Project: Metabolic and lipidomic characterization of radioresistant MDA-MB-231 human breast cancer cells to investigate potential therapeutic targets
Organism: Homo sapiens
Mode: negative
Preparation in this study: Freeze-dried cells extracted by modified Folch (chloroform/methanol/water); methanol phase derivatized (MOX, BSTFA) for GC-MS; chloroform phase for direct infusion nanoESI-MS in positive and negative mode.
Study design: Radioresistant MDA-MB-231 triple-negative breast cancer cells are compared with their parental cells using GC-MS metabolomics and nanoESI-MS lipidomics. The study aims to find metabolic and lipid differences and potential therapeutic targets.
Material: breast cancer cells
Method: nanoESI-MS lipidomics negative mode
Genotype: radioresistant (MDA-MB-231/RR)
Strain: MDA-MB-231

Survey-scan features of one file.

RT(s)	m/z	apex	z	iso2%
56	536.7	9.2e3	-	-
56	565.2	1.3e4	-	-
57	535.9	7.4e3	-	-
57	596.2	8.0e3	-	-
57	564.9	1.5e4	1	-
57	585.6	7.3e3	-	-
57	608.6	7.3e3	-	-
57	786.2	1.4e4	-	-
57	747.6	8.9e3	-	-
58	594.1	1.3e4	-	-
58	537.0	1.2e4	-	-
58	564.0	1.4e4	-	-
58	535.3	8.3e3	-	-
58	785.2	7.6e3	-	-
58	885.6	1.1e4	1	-
58	578.1	7.7e3	-	-
58	586.3	7.2e3	-	-
58	584.9	1.6e4	-	-
58	562.3	7.6e3	-	-
58	610.8	7.2e3	-	-
58	760.3	9.6e3	-	-
58	567.1	7.7e3	-	-
59	594.3	1.4e4	-	-
59	587.0	9.6e3	-	-
59	537.5	8.6e3	-	-
59	807.5	7.6e3	-	-
59	585.6	8.2e3	-	-
59	587.3	7.2e3	-	-
59	610.7	7.9e3	-	-
60	785.4	9.8e3	-	-
60	760.7	8.4e3	-	-
60	566.6	8.0e3	-	-
60	535.0	8.4e3	-	-
60	561.2	7.7e3	-	-
60	596.2	7.6e3	-	-
60	582.6	7.2e3	-	-
61	561.1	8.6e3	-	-
61	786.1	1.6e4	1	-
61	787.5	8.9e3	-	-
61	562.1	8.2e3	-	-
61	616.0	8.6e3	1	-
61	586.0	9.8e3	-	-
61	760.0	8.4e3	-	-
62	785.4	1.1e4	-	-
62	535.2	7.3e3	-	-
62	587.2	7.3e3	-	-
62	564.2	1.2e4	-	-
63	584.9	1.5e4	-	-
63	596.2	7.7e3	-	-
63	539.1	7.2e3	-	-
63	564.4	1.1e4	-	-
63	596.2	7.8e3	-	-
63	788.5	1.3e4	1	-
63	535.2	8.8e3	-	-
63	785.9	1.3e4	-	-
63	885.6	1.0e4	1	-
63	807.9	7.3e3	-	-
63	564.7	9.5e3	-	-
63	537.0	1.3e4	1	-
63	610.5	8.4e3	-	-
63	610.1	8.3e3	-	-
64	786.5	1.3e4	-	-
64	584.3	1.2e4	-	-
64	587.1	8.5e3	-	-
64	718.6	7.4e3	-	-
64	608.3	7.3e3	-	-
64	594.2	1.3e4	-	-
64	586.7	9.1e3	-	-
64	747.6	7.4e3	1	-
64	566.1	9.7e3	-	-
64	564.2	1.4e4	-	-
64	562.6	1.4e4	-	-
64	586.6	9.2e3	-	-
65	564.5	1.4e4	-	-
65	787.9	1.0e4	-	-
65	561.1	7.9e3	-	-
65	747.6	7.8e3	-	-
65	565.0	1.3e4	-	-
65	610.1	7.9e3	-	-
65	786.0	1.5e4	1	-
65	760.3	9.3e3	-	-
66	563.0	1.6e4	-	-
66	594.3	1.1e4	-	-
66	578.1	7.5e3	-	-
66	785.4	9.5e3	-	-
66	578.0	8.3e3	-	-
66	593.5	7.2e3	-	-
66	807.8	8.9e3	-	-
66	534.9	7.5e3	-	-
66	609.0	8.2e3	-	-
66	788.4	1.3e4	1	-
67	562.1	8.2e3	-	-
67	594.1	1.1e4	-	-
67	616.0	8.3e3	-	-
67	785.7	1.2e4	1	-
67	534.9	8.7e3	1	-
68	537.2	1.3e4	-	-
68	788.1	9.7e3	-	-
68	564.0	1.3e4	-	-
68	785.6	1.2e4	-	-
68	760.5	8.6e3	-	-
68	759.9	7.3e3	-	-
69	584.4	1.4e4	-	-
69	566.1	8.7e3	1	-
69	584.1	9.9e3	-	-
69	807.9	8.3e3	-	-
69	807.4	7.5e3	-	-
69	788.7	9.3e3	1	-
69	786.1	1.4e4	-	-
69	747.6	9.2e3	-	-
69	596.1	7.2e3	-	-
70	594.2	1.1e4	-	-
70	562.1	9.0e3	-	-
70	563.8	1.2e4	-	-
70	562.5	9.4e3	-	-
70	565.1	1.3e4	-	-
70	760.3	9.4e3	-	-
70	536.4	7.5e3	-	-
70	535.2	8.8e3	-	-
70	788.2	1.2e4	1	-
70	586.3	8.6e3	-	-
70	608.2	8.6e3	-	-
71	760.0	8.6e3	-	-
71	616.0	8.0e3	-	-
71	609.2	7.8e3	-	-
71	563.2	1.7e4	-	-
71	561.7	7.3e3	-	-
71	787.9	9.5e3	-	-
71	566.4	7.6e3	-	-
71	562.1	8.2e3	-	-
71	586.3	7.7e3	-	-
71	562.5	1.1e4	-	-
71	593.9	8.7e3	-	-
72	596.2	7.5e3	-	-
72	584.8	1.5e4	-	-
72	561.0	7.5e3	-	-
72	561.8	7.3e3	-	-
72	788.6	1.1e4	1	-
72	562.5	1.2e4	-	-
72	788.5	1.1e4	1	-
72	586.9	1.0e4	-	-
72	608.4	7.7e3	-	-
72	539.1	7.2e3	-	-
72	786.4	1.3e4	-	-
72	560.7	7.2e3	-	-
73	563.0	1.9e4	-	-
73	565.0	1.4e4	1	-
73	565.2	1.3e4	-	-
73	559.1	7.5e3	-	-
74	747.6	7.2e3	1	-
74	585.1	1.5e4	-	-
74	558.9	7.6e3	-	-
74	561.3	7.4e3	-	-
74	566.1	9.5e3	-	-
74	582.6	7.4e3	-	-
74	563.7	1.0e4	-	-
74	563.1	1.9e4	-	-
74	568.1	8.7e3	1	-
74	561.9	7.9e3	-	-
75	787.7	1.1e4	-	-
75	596.2	7.2e3	-	-
75	565.1	1.4e4	-	-
75	535.0	9.8e3	-	-
75	584.6	1.3e4	-	-
75	562.2	1.2e4	-	-
75	610.6	8.7e3	-	-
75	585.9	8.3e3	-	-
76	536.1	7.4e3	-	-
76	564.8	1.2e4	-	-
76	608.9	7.5e3	-	-
76	564.3	1.5e4	-	-
76	610.5	8.3e3	-	-
76	565.7	8.2e3	-	-
76	537.1	1.5e4	1	-
76	585.1	1.5e4	-	-
76	608.9	7.2e3	-	-
77	760.2	8.8e3	-	-
77	788.5	1.1e4	-	-
77	594.3	9.9e3	-	-
77	578.1	7.6e3	-	-
78	566.4	8.8e3	-	-
78	584.8	1.7e4	-	-
78	786.0	1.3e4	1	-
78	885.6	7.8e3	1	-
78	786.9	1.2e4	-	-
78	785.6	9.7e3	-	-
78	565.0	1.4e4	-	-
79	562.6	1.4e4	-	-
79	565.2	1.3e4	-	-
79	563.3	1.5e4	-	-
79	587.1	9.6e3	-	-
79	565.8	7.2e3	-	-
79	536.8	1.2e4	-	-
79	594.2	1.3e4	-	-
79	587.0	1.0e4	-	-
79	537.0	1.4e4	1	-
80	586.5	8.2e3	-	-
80	788.3	1.1e4	-	-
80	788.5	1.0e4	1	-
81	564.0	1.3e4	-	-
81	786.1	1.2e4	-	-
81	610.3	7.9e3	-	-
81	558.7	7.5e3	-	-
81	561.0	8.0e3	-	-
82	564.1	1.3e4	-	-
82	562.6	9.7e3	-	-
82	535.3	9.5e3	-	-
82	788.1	9.3e3	-	-
82	786.3	1.3e4	-	-
82	786.5	1.1e4	-	-
82	885.6	9.3e3	-	-
82	885.6	7.8e3	-	-
82	610.3	7.8e3	-	-
82	563.0	1.8e4	-	-
82	563.7	9.2e3	-	-
82	594.2	1.1e4	1	-
82	578.1	8.0e3	-	-
83	584.7	1.3e4	-	-
83	785.7	1.3e4	-	-
83	584.9	1.6e4	-	-
83	565.1	1.4e4	-	-
83	586.4	9.3e3	-	-
83	616.0	7.9e3	-	-
83	535.9	7.4e3	-	-
84	562.3	1.3e4	-	-
84	564.7	1.4e4	-	-
84	565.2	1.3e4	-	-
84	584.4	1.3e4	-	-
84	566.1	1.1e4	-	-
84	586.7	9.2e3	-	-
85	593.8	8.5e3	-	-
85	616.0	7.6e3	-	-
85	566.4	8.6e3	-	-
85	594.4	1.1e4	-	-
85	535.3	9.2e3	-	-
86	564.4	1.5e4	-	-
86	586.4	7.4e3	-	-
86	559.1	7.4e3	-	-
86	885.6	8.5e3	-	-
86	747.6	7.3e3	-	-
86	608.9	7.3e3	-	-
86	785.9	1.2e4	-	-
86	534.8	8.2e3	-	-
87	760.2	9.1e3	-	-
87	586.9	9.9e3	1	-
87	587.4	7.2e3	-	-
87	788.1	9.6e3	-	-
87	583.2	7.5e3	-	-
87	561.9	9.4e3	-	-
87	807.9	7.2e3	-	-
87	610.2	7.8e3	-	-
87	611.6	7.4e3	-	-
87	539.0	7.3e3	-	-
88	563.1	1.9e4	-	-
88	565.0	1.4e4	-	-
88	564.1	1.4e4	-	-
88	586.0	8.6e3	-	-
88	583.8	7.7e3	-	-
89	564.4	1.1e4	-	-
89	785.6	1.0e4	-	-
89	585.9	1.1e4	-	-
89	536.6	9.4e3	-	-
89	535.1	8.2e3	-	-
89	537.1	1.4e4	-	-
89	538.9	8.0e3	-	-
89	785.9	1.2e4	-	-
90	789.0	7.3e3	-	-
90	585.0	1.5e4	-	-
90	760.1	7.6e3	-	-
90	535.1	1.0e4	-	-
90	578.1	7.4e3	-	-
90	564.1	1.3e4	-	-
90	536.5	7.9e3	-	-
91	537.0	1.4e4	-	-
91	561.9	8.8e3	-	-
91	747.6	7.5e3	-	-
91	787.7	7.5e3	-	-
91	610.3	7.9e3	-	-
91	760.4	7.3e3	-	-
91	616.1	7.5e3	-	-
91	787.2	8.1e3	-	-
92	788.2	1.1e4	-	-
92	885.6	8.7e3	-	-
92	536.3	7.3e3	-	-
92	584.0	9.7e3	-	-
92	566.0	8.6e3	-	-
92	558.9	7.7e3	-	-
92	788.6	8.0e3	-	-
93	885.6	7.8e3	-	-
93	565.1	1.5e4	-	-
93	584.7	1.5e4	-	-
93	593.9	9.4e3	-	-
93	562.5	1.2e4	-	-
93	562.2	8.4e3	-	-
93	534.8	8.0e3	-	-
94	609.2	7.6e3	-	-
94	609.0	7.2e3	-	-
94	787.0	9.6e3	-	-
94	788.0	9.4e3	-	-
94	558.5	7.2e3	-	-
94	585.1	1.6e4	1	-
94	785.5	8.4e3	-	-
94	536.2	7.5e3	-	-
94	759.8	7.5e3	-	-
94	564.4	1.2e4	-	-
94	566.1	9.4e3	-	-
94	786.9	8.7e3	-	-
94	535.1	9.4e3	-	-
94	536.1	7.3e3	-	-
94	534.7	7.2e3	-	-
95	747.6	7.2e3	-	-
95	563.0	2.0e4	-	-
95	537.1	1.3e4	-	-
95	760.0	7.2e3	-	-
95	587.1	9.3e3	-	-
95	565.3	1.2e4	-	-
96	565.0	1.3e4	-	-
96	536.4	9.5e3	-	-
96	584.2	1.0e4	-	-
96	587.0	9.3e3	1	-
96	616.1	7.7e3	-	-
96	807.8	7.4e3	-	-
96	786.3	1.3e4	-	-
97	563.8	1.2e4	-	-
97	616.0	7.4e3	-	-
97	563.1	1.5e4	-	-
97	596.3	8.4e3	-	-
97	608.9	7.6e3	-	-
97	760.6	7.3e3	-	-
97	594.3	1.1e4	-	-
97	536.5	1.0e4	-	-
98	584.9	1.4e4	-	-
98	586.7	8.0e3	-	-
98	564.6	8.9e3	-	-
98	584.2	7.5e3	-	-
98	594.1	1.3e4	-	-
98	587.2	9.0e3	-	-
99	562.2	9.4e3	-	-
99	747.6	7.8e3	-	-
99	537.2	1.2e4	-	-
100	536.0	7.3e3	-	-
100	564.9	1.2e4	-	-
100	535.4	7.2e3	-	-
100	537.0	1.2e4	1	-
100	786.4	1.2e4	-	-
100	885.6	1.0e4	1	-
101	786.5	1.5e4	-	-
101	808.1	9.7e3	1	-
101	536.2	7.5e3	-	-
101	596.2	8.0e3	-	-
101	666.3	7.2e3	1	-
101	536.9	1.1e4	-	-
101	594.2	1.3e4	-	-
102	608.1	7.6e3	-	-
102	806.6	8.7e3	-	-
102	607.3	7.8e3	-	-
102	1066.3	7.5e3	1	-
102	786.2	2.8e4	1	-
102	808.1	1.4e4	1	-
102	609.0	1.1e4	-	-
102	616.1	1.0e4	1	-
102	785.2	9.9e3	-	-
102	586.6	9.7e3	-	-
102	807.0	9.3e3	-	-
102	616.0	8.9e3	1	-
102	563.1	1.9e4	-	-
102	584.9	1.9e4	1	-
102	563.0	1.6e4	-	-
102	807.7	1.4e4	1	-
102	807.5	1.4e4	1	-
102	537.3	1.3e4	-	-
102	788.3	1.3e4	-	-
102	563.8	1.3e4	-	-
102	760.3	1.2e4	-	-
102	807.2	1.1e4	-	-
102	583.2	1.0e4	-	-
102	610.8	9.7e3	-	-
102	784.8	9.2e3	-	-
102	784.1	7.8e3	-	-
102	559.2	7.6e3	-	-
102	758.1	7.3e3	-	-
102	564.1	1.4e4	-	-
102	787.6	1.3e4	-	-
102	537.0	1.3e4	-	-
102	594.1	1.3e4	-	-
102	760.1	1.1e4	-	-
102	808.4	1.1e4	-	-
102	562.3	1.1e4	-	-
102	607.1	1.0e4	-	-
102	609.3	8.2e3	-	-
102	561.8	8.1e3	-	-
102	608.4	8.0e3	-	-
102	612.4	7.5e3	-	-
102	558.9	7.9e3	1	-
102	759.6	7.8e3	-	-
103	608.4	7.5e3	-	-
103	759.7	7.3e3	-	-
103	566.1	1.1e4	-	-
103	534.9	8.9e3	-	-
103	611.0	8.2e3	-	-
